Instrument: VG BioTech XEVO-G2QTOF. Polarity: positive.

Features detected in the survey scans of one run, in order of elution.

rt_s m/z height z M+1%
287 634.219 9.4e2 - -
287 632.205 5.6e2 - -
287 633.215 4.1e2 - -
287 433.110 7.3e2 - -
287 604.252 3.8e2 - -
287 634.233 8.8e2 - -
287 664.212 4.8e2 - -
287 663.254 4.7e2 - -
287 625.166 4.0e2 - -
288 509.183 1.0e3 - -
288 761.253 8.0e2 - -
288 661.244 4.5e2 - -
288 509.176 9.7e2 1 51
289 433.108 5.5e2 - -
289 1230.421 4.4e2 - -
289 810.355 5.0e2 - -
289 449.111 6.1e2 - -
289 632.207 4.3e2 - -
289 607.148 5.0e2 - -
289 651.213 8.1e2 - -
289 810.325 7.5e2 - -
290 547.205 5.1e2 1 22
290 625.155 4.6e2 - -
290 811.352 4.0e2 - -
290 691.224 8.8e2 - -
290 439.250 5.1e2 - -
290 449.105 4.1e2 - -
290 810.337 1.1e3 1 42
290 818.263 7.6e2 - -
290 485.252 4.9e2 - -
290 449.233 1.1e3 - -
290 110.021 5.4e2 - -
290 837.294 4.1e2 - -
290 449.226 9.1e2 - -
290 691.215 5.7e2 1 44
291 567.224 8.4e2 - -
291 431.220 3.8e2 - -
291 819.277 5.9e2 - -
291 630.279 3.8e2 - -
291 509.181 3.8e2 - -
292 467.257 4.3e2 - -
292 690.235 8.2e2 - -
292 191.145 3.8e2 - -
292 808.317 7.1e2 - -
292 651.222 7.4e2 - -
292 808.328 5.7e2 - -
292 449.233 4.2e2 - -
292 553.248 4.1e2 - -
293 778.258 9.7e2 1 31
293 130.966 4.2e2 - -
293 630.202 1.1e3 - -
293 483.209 5.1e2 - -
293 501.214 4.7e2 - -
293 779.268 4.2e2 - -
294 631.201 4.4e2 - -
294 186.957 4.0e2 - -
294 779.253 4.3e2 1 30
294 483.202 8.0e2 - -
294 130.967 4.6e2 - -
294 158.003 7.1e2 - -
294 609.165 1.1e3 1 30
294 565.224 5.2e2 1 39
295 618.235 6.6e2 - -
295 130.967 5.4e2 - -
295 133.101 6.1e2 - -
295 549.133 4.0e2 - -
295 209.154 6.5e2 - -
295 689.237 4.4e2 - -
295 618.249 5.3e2 - -
295 421.184 6.4e2 - -
295 192.148 5.4e2 - -
296 618.225 3.9e2 - -
296 581.207 8.0e2 - -
296 618.239 9.0e2 - -
296 650.201 4.4e2 - -
296 649.231 5.8e2 - -
296 449.107 5.1e2 - -
297 110.021 5.2e2 - -
297 834.295 8.5e2 - -
297 169.978 4.6e2 - -
297 509.175 3.9e2 - -
297 112.019 5.3e2 - -
298 630.267 8.5e2 - -
298 648.224 1.1e3 - -
298 111.020 1.0e3 - -
298 630.274 7.5e2 1 53
299 130.965 3.8e2 - -
299 835.291 5.5e2 - -
299 110.020 5.2e2 - -
299 648.197 4.0e2 - -
300 835.263 3.9e2 - -
300 186.955 3.9e2 - -
300 648.222 5.5e2 - -
300 648.207 3.8e2 - -
300 509.178 7.7e2 - -
301 169.977 3.8e2 - -
302 563.189 4.5e2 - -
302 627.187 5.8e2 - -
302 610.165 4.8e2 - -
302 610.142 4.0e2 - -
302 163.039 5.5e2 - -
303 589.141 8.2e2 - -
303 511.199 4.9e2 - -
303 209.156 4.8e2 - -
303 586.254 3.8e2 - -
303 1152.362 4.7e2 - -
303 492.177 4.5e2 - -
303 563.195 4.1e2 - -
303 610.153 1.0e3 - -
303 628.162 4.1e2 - -
303 1152.327 8.5e2 - -
303 581.200 4.8e2 - -
303 763.130 8.2e2 - -
303 1169.371 9.6e2 - -
303 1153.330 5.1e2 1 41
304 546.205 1.0e3 - -
304 1153.349 7.1e2 1 29
304 763.141 4.7e2 - -
304 1251.338 4.7e2 - -
304 467.249 4.6e2 - -
304 666.186 6.4e2 - -
304 726.369 4.5e2 - -
304 761.122 4.4e2 - -
304 1170.346 9.6e2 - -
304 1152.343 1.0e3 1 51
304 498.224 4.8e2 - -
304 511.171 4.7e2 - -
305 1151.322 9.6e2 - -
305 547.200 4.3e2 - -
305 726.383 6.7e2 - -
305 765.127 3.9e2 - -
306 467.241 9.7e2 - -
306 1151.366 6.8e2 - -
306 493.186 4.9e2 - -
306 547.217 3.8e2 - -
306 1134.363 5.1e2 - -
306 649.288 4.6e2 - -
306 111.020 4.2e2 - -
306 463.172 6.9e2 - -
306 634.228 8.6e2 1 33
306 763.140 4.9e2 - -
306 648.276 6.8e2 - -
307 631.278 6.2e2 - -
307 1116.298 4.6e2 - -
307 643.189 4.2e2 - -
307 591.144 6.1e2 - -
307 1231.296 4.5e2 - -
307 595.193 7.5e2 - -
307 439.142 4.1e2 - -
307 643.178 3.9e2 - -
307 614.198 9.5e2 1 43
307 610.143 4.2e2 - -
307 1257.367 1.1e3 - -
307 634.212 1.0e3 - -
307 483.195 6.3e2 - -
307 1035.367 4.0e2 - -
307 1151.321 4.0e2 - -
307 464.181 7.6e2 - -
307 663.131 5.1e2 - -
307 539.208 8.7e2 - -
307 1135.337 5.2e2 - -
308 1256.346 8.6e2 - -
308 1121.364 5.4e2 1 33
308 512.192 8.3e2 1 24
308 637.181 6.9e2 - -
308 483.203 4.3e2 - -
308 539.215 9.0e2 - -
308 1257.346 6.4e2 - -
308 521.200 4.1e2 - -
308 663.108 9.7e2 - -
308 464.176 6.6e2 - -
308 509.129 5.7e2 - -
308 670.219 5.0e2 - -
308 1118.303 4.1e2 - -
308 439.133 4.0e2 - -
308 624.149 4.8e2 - -
308 591.150 5.7e2 1 45
308 643.178 3.8e2 1 61
309 333.098 6.4e2 1 22
309 551.212 4.4e2 - -
309 512.196 6.5e2 - -
309 375.106 4.5e2 - -
309 439.144 4.8e2 - -
309 528.191 4.4e2 - -
309 254.152 3.9e2 - -
309 525.187 3.9e2 1 55
309 1117.309 1.0e3 - -
309 464.181 5.8e2 - -
309 613.187 3.8e2 1 51
309 663.121 1.0e3 - -
309 761.137 4.7e2 1 26
309 1133.345 9.3e2 - -
309 550.194 7.0e2 - -
309 439.139 5.8e2 - -
309 591.156 5.6e2 - -
310 1117.345 1.1e3 1 33
310 483.198 6.0e2 - -
310 509.124 4.3e2 - -
310 643.194 6.8e2 - -
310 225.150 4.0e2 - -
